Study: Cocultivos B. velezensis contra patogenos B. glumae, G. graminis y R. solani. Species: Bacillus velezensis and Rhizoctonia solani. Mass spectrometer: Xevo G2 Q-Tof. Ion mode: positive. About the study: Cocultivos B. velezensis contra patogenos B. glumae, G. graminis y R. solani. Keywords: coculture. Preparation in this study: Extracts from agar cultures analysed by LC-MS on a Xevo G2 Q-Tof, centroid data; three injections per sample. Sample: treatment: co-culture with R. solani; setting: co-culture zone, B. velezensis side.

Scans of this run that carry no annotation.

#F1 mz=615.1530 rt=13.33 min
```
73.0495,14
147.0695,31
149.0481,28
172.1171,7
221.0904,18
267.0038,17
268.9832,12
269.0002,7
270.0016,6
281.0546,24
282.0537,5
283.0573,9
326.9716,20
384.9604,20
400.9911,64
404.9910,7
615.1509,999
```

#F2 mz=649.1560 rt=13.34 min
```
73.0506,68
124.0927,38
147.0657,209
148.0667,38
148.1074,31
149.0499,120
149.0690,20
178.1792,19
207.0411,27
221.0903,76
225.0423,23
225.0977,49
234.0363,38
267.0065,59
280.2573,24
281.0556,94
324.9941,39
326.9738,20
341.0250,277
342.0342,37
343.2143,36
355.0736,33
359.0319,28
400.9893,30
441.2206,21
546.7988,24
565.7975,20
649.1542,999
```

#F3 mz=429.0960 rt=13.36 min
```
59.0461,26
73.0501,531
74.0510,52
131.0394,36
147.0699,978
148.0699,109
148.0795,29
149.0482,591
150.0481,77
150.0628,31
191.0058,89
207.0379,159
209.0145,27
210.0272,22
212.2419,215
213.2460,24
230.2529,999
231.2581,92
324.9930,449
325.9970,88
326.9887,48
327.9997,27
341.0240,159
342.0221,46
343.0153,45
401.1451,39
415.1565,251
416.1621,81
```

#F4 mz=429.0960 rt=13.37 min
```
73.0499,675
74.0463,57
147.0696,999
148.0702,129
149.0485,495
149.0685,48
150.0479,42
151.0470,46
191.0057,77
207.0387,170
208.0367,46
209.0204,59
212.2415,212
213.2405,27
225.0451,45
230.2524,557
231.2553,64
324.9929,507
325.9935,138
326.9870,165
341.0252,207
342.0231,74
343.0232,94
401.1398,46
415.1576,133
417.1601,32
```

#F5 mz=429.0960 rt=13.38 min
```
73.0503,544
74.0494,42
131.0336,35
147.0697,999
148.0695,189
149.0488,448
149.0696,21
150.0504,69
151.0433,22
191.0074,42
207.0361,183
208.0367,56
209.0150,28
212.2412,79
225.0500,34
226.0448,32
230.2535,270
231.2571,26
281.0553,28
324.9951,472
325.9929,195
326.9915,72
327.9781,36
341.0261,270
342.0265,77
343.0210,47
415.1576,104
416.1665,23
```

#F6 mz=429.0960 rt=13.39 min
```
73.0497,607
74.0503,58
75.0475,33
131.0387,43
147.0700,999
148.0711,73
149.0490,474
150.0460,50
151.0456,43
190.9992,65
207.0367,250
209.0353,51
212.2437,45
225.0497,23
230.2532,252
231.2589,29
236.9832,37
324.9933,433
325.9922,121
326.9880,141
341.0250,240
342.0322,52
343.0226,57
359.0203,26
415.1534,151
416.1567,32
```

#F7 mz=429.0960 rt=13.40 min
```
73.0499,742
107.0865,31
109.1047,32
131.0389,81
147.0703,999
148.0712,102
149.0484,718
150.0486,33
151.0471,35
191.0053,112
207.0382,191
208.0427,31
209.0121,44
209.0335,32
212.2392,65
225.0510,49
230.2540,401
231.2603,69
282.0602,36
324.9922,567
325.9932,126
326.9896,159
327.9852,65
341.0273,373
341.3148,37
342.0254,55
415.1534,156
416.1647,136
```

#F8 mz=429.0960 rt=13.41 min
```
73.0502,653
74.0493,29
95.0898,30
109.0995,59
131.0330,42
147.0704,999
148.0680,66
149.0490,682
150.0448,40
151.0437,27
191.0026,56
207.0360,226
208.0330,39
209.0182,33
209.0379,29
212.2425,101
230.2541,310
231.2465,30
233.2487,26
324.9935,350
325.9905,150
326.9845,170
341.0249,162
342.0215,55
343.0292,53
368.9608,26
402.1457,32
415.1538,311
```

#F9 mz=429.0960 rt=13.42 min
```
73.0493,500
81.0727,97
93.0733,72
95.0913,140
105.0750,71
120.0424,69
131.0399,99
147.0710,999
147.1203,161
148.0727,179
149.0508,905
151.0528,76
191.0064,132
207.0408,206
208.0324,125
209.0180,91
212.2412,280
225.0517,74
230.2570,501
231.2552,112
236.9939,71
324.9950,274
325.9997,92
326.9767,134
341.0187,306
415.1344,129
415.1694,183
416.1646,78
```

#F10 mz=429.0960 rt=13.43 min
```
73.0491,495
74.0481,76
83.0880,88
85.0625,93
95.0882,183
105.0698,78
109.0988,76
135.1212,76
147.0717,999
147.1561,79
148.0725,183
149.0463,169
149.0602,161
151.0452,96
151.1532,85
191.0038,85
208.0281,74
212.2424,206
230.2501,434
324.9925,374
325.9977,138
326.9897,172
341.0255,349
341.1316,112
342.0140,81
342.0453,92
415.1629,282
416.1670,74
```

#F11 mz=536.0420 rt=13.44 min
```
121.1049,237
161.1376,156
172.0320,370
185.0426,244
194.0138,166
200.0637,473
202.0644,200
211.0091,148
213.0751,362
264.0956,966
265.1036,310
269.1203,191
281.0559,269
281.1291,336
315.1049,164
319.1296,166
321.1729,999
322.1700,239
323.1644,201
323.1852,196
331.1609,151
333.1182,229
333.1493,264
333.1620,330
333.1776,262
367.1620,249
371.0257,216
400.1166,156
```

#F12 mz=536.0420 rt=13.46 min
```
131.0901,218
132.0043,495
158.9859,302
170.0172,205
172.0337,221
195.0294,619
196.0378,364
200.0674,501
209.0448,342
213.0481,218
213.0800,389
214.0801,283
264.1024,999
265.1007,507
266.1029,473
281.1364,212
282.1532,237
283.1344,327
321.1670,507
322.1627,239
323.1722,458
333.1241,467
333.1516,193
333.1801,280
334.1701,230
382.9417,237
455.3185,221
496.0237,193
```
